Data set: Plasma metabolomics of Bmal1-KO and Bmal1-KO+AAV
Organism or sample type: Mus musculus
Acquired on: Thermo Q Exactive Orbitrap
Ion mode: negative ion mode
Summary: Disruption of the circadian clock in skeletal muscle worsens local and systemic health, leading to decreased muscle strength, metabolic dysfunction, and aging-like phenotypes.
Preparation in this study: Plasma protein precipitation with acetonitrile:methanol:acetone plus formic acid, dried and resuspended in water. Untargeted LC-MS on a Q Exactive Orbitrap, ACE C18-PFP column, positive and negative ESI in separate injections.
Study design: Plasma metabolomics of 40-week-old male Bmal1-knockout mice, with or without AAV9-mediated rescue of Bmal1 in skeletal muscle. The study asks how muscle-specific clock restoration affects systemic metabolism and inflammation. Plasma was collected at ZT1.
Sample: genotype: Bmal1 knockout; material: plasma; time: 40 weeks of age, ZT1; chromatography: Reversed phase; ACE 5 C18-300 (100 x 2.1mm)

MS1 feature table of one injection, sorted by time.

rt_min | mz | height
0.66 | 598.854 | 2.6e5
0.66 | 734.826 | 2.0e5
0.66 | 802.815 | 1.6e5
0.66 | 823.842 | 1.5e5
0.66 | 891.831 | 1.1e5
0.66 | 870.803 | 1.1e5
0.66 | 755.855 | 9.9e4
0.66 | 831.829 | 1.3e5
0.66 | 763.841 | 1.2e5
0.66 | 839.815 | 1.1e5
0.66 | 789.849 | 1.1e5
0.66 | 865.822 | 1.1e5
0.66 | 156.975 | 5.5e5
0.66 | 797.837 | 1.6e5
0.66 | 758.870 | 1.5e5
0.66 | 970.815 | 1.3e5
0.66 | 899.816 | 1.2e5
0.66 | 805.822 | 1.2e5
0.66 | 380.907 | 1.1e5
0.67 | 933.811 | 1.2e5
0.67 | 861.851 | 1.0e5
0.67 | 224.962 | 1.0e5
0.67 | 996.821 | 9.9e4
0.67 | 834.840 | 4.3e5
0.67 | 928.836 | 3.8e5
0.67 | 698.864 | 2.6e5
0.67 | 835.341 | 1.7e5
0.67 | 945.810 | 1.4e5
0.67 | 826.855 | 1.4e5
0.67 | 783.328 | 1.1e5
0.67 | 801.348 | 1.5e5
0.67 | 936.823 | 1.5e5
0.67 | 775.841 | 1.4e5
0.67 | 878.823 | 1.3e5
0.67 | 767.353 | 1.2e5
0.67 | 919.801 | 1.2e5
0.67 | 968.769 | 1.2e5
0.67 | 262.918 | 9.3e4
0.68 | 877.321 | 1.6e5
0.68 | 843.327 | 1.5e5
0.68 | 664.872 | 1.2e5
0.68 | 450.906 | 9.9e4
0.68 | 944.808 | 6.2e5
0.68 | 766.852 | 4.8e5
0.68 | 842.832 | 4.5e5
0.68 | 800.847 | 4.5e5
0.68 | 732.859 | 4.3e5
0.68 | 884.808 | 4.2e5
0.68 | 850.814 | 3.5e5
0.68 | 706.854 | 2.6e5
0.68 | 902.827 | 2.6e5
0.68 | 952.795 | 2.3e5
0.68 | 926.790 | 2.1e5
0.68 | 851.315 | 1.5e5
0.68 | 518.893 | 1.5e5
0.68 | 911.315 | 1.4e5
0.68 | 733.360 | 1.4e5
0.68 | 885.310 | 1.4e5
0.68 | 382.919 | 1.4e5
0.68 | 900.779 | 1.3e5
0.68 | 741.348 | 1.3e5
0.68 | 903.328 | 1.2e5
0.68 | 835.840 | 1.2e5
0.68 | 832.795 | 1.1e5
0.68 | 859.304 | 1.1e5
0.68 | 892.794 | 7.8e5
0.68 | 860.847 | 6.3e5
0.68 | 960.782 | 5.3e5
0.68 | 774.842 | 5.1e5
0.68 | 314.932 | 5.0e5
0.68 | 246.945 | 4.8e5
0.68 | 816.820 | 4.6e5
0.68 | 772.792 | 4.3e5
0.68 | 908.767 | 3.7e5
0.68 | 280.908 | 3.5e5
0.68 | 910.817 | 3.1e5
0.68 | 918.801 | 3.0e5
0.68 | 748.833 | 3.0e5
0.68 | 858.802 | 3.0e5
0.68 | 986.787 | 2.1e5
0.68 | 976.755 | 2.0e5
0.68 | 790.814 | 1.9e5
0.68 | 809.334 | 1.9e5
0.68 | 775.340 | 1.6e5
0.68 | 919.301 | 1.3e5
0.68 | 330.906 | 1.2e5
0.68 | 707.354 | 1.0e5
0.69 | 348.895 | 8.3e5
0.69 | 782.827 | 5.1e5
0.69 | 704.807 | 4.5e5
0.69 | 840.780 | 4.3e5
0.69 | 418.882 | 2.0e5
0.69 | 164.947 | 1.4e5
0.69 | 730.818 | 6.7e5
0.69 | 714.842 | 5.6e5
0.69 | 254.926 | 2.3e5
0.69 | 934.779 | 1.8e5
0.69 | 735.833 | 1.6e5
0.69 | 867.790 | 1.3e5
0.69 | 186.929 | 1.3e5
0.69 | 460.865 | 7.8e5
0.69 | 646.855 | 7.7e5
0.69 | 392.877 | 7.1e5
0.69 | 528.852 | 7.0e5
0.69 | 512.878 | 6.3e5
0.69 | 596.839 | 6.0e5
0.69 | 652.800 | 5.8e5
0.69 | 610.816 | 5.7e5
0.69 | 636.821 | 5.4e5
0.69 | 678.804 | 5.1e5
0.69 | 570.836 | 5.0e5
0.69 | 580.865 | 4.7e5
0.69 | 96.969 | 4.6e5
0.69 | 654.798 | 4.5e5
0.69 | 474.840 | 4.5e5
0.69 | 720.787 | 4.5e5
0.69 | 164.957 | 4.1e5
0.69 | 406.853 | 3.4e5
0.69 | 638.822 | 3.1e5
0.69 | 544.826 | 2.7e5
0.69 | 762.770 | 1.8e5
0.69 | 232.944 | 1.3e5
0.70 | 324.890 | 9.0e5
0.70 | 382.848 | 8.1e5
0.70 | 490.823 | 7.4e5
0.70 | 502.849 | 7.3e5
0.70 | 450.836 | 7.1e5
0.70 | 584.813 | 7.1e5
0.70 | 256.902 | 6.7e5
0.70 | 518.823 | 6.6e5
0.70 | 586.810 | 5.8e5
0.70 | 576.782 | 5.5e5
0.70 | 560.807 | 5.2e5
0.70 | 558.810 | 5.2e5
0.70 | 574.784 | 4.9e5
0.70 | 644.768 | 4.0e5
0.70 | 642.772 | 4.0e5
0.70 | 626.796 | 3.5e5
0.70 | 628.794 | 3.4e5
0.70 | 464.812 | 3.4e5
0.70 | 338.866 | 2.8e5
0.70 | 616.767 | 2.6e5
0.70 | 398.822 | 2.1e5
0.70 | 284.924 | 1.8e5
0.70 | 270.879 | 1.5e5
0.70 | 646.768 | 1.5e5
0.70 | 146.946 | 1.2e5
0.70 | 422.836 | 8.3e5
0.70 | 424.833 | 8.0e5
0.70 | 232.896 | 7.6e5
0.70 | 300.884 | 7.3e5
0.70 | 438.810 | 6.9e5
0.70 | 498.765 | 6.9e5
0.70 | 492.820 | 6.8e5
0.70 | 508.794 | 6.6e5
0.70 | 506.797 | 6.3e5
0.70 | 482.791 | 6.2e5
0.70 | 566.753 | 5.1e5
0.70 | 480.794 | 5.1e5
0.70 | 496.768 | 4.4e5
0.70 | 550.778 | 4.3e5
0.70 | 624.711 | 4.2e5
0.70 | 634.739 | 3.8e5
0.70 | 564.755 | 3.8e5
0.70 | 640.686 | 3.7e5
0.70 | 548.781 | 3.4e5
0.70 | 186.918 | 3.3e5
0.70 | 484.789 | 3.2e5
0.70 | 426.829 | 3.0e5
0.70 | 608.736 | 3.0e5
0.70 | 568.750 | 2.9e5
0.70 | 328.838 | 2.8e5
0.70 | 538.751 | 2.6e5
0.70 | 154.928 | 2.6e5
0.70 | 542.747 | 2.6e5
0.70 | 632.742 | 2.6e5
0.70 | 524.768 | 2.5e5
0.70 | 330.835 | 2.4e5
0.70 | 368.870 | 2.4e5
0.70 | 456.781 | 2.3e5
0.70 | 622.713 | 2.3e5
0.70 | 494.817 | 2.2e5
0.70 | 372.819 | 8.4e5
0.70 | 370.822 | 8.0e5
0.70 | 414.804 | 7.1e5
0.70 | 440.807 | 6.9e5
0.70 | 472.762 | 6.2e5
0.70 | 412.807 | 5.5e5
0.70 | 556.724 | 4.7e5
0.70 | 470.765 | 4.4e5
0.70 | 358.842 | 4.3e5
0.70 | 474.759 | 4.1e5
0.70 | 614.682 | 4.1e5
0.70 | 616.679 | 4.0e5
0.70 | 416.801 | 3.7e5
0.70 | 540.749 | 3.6e5
0.70 | 558.721 | 3.5e5
0.70 | 554.727 | 3.1e5
0.70 | 500.763 | 3.1e5
0.70 | 630.656 | 3.1e5
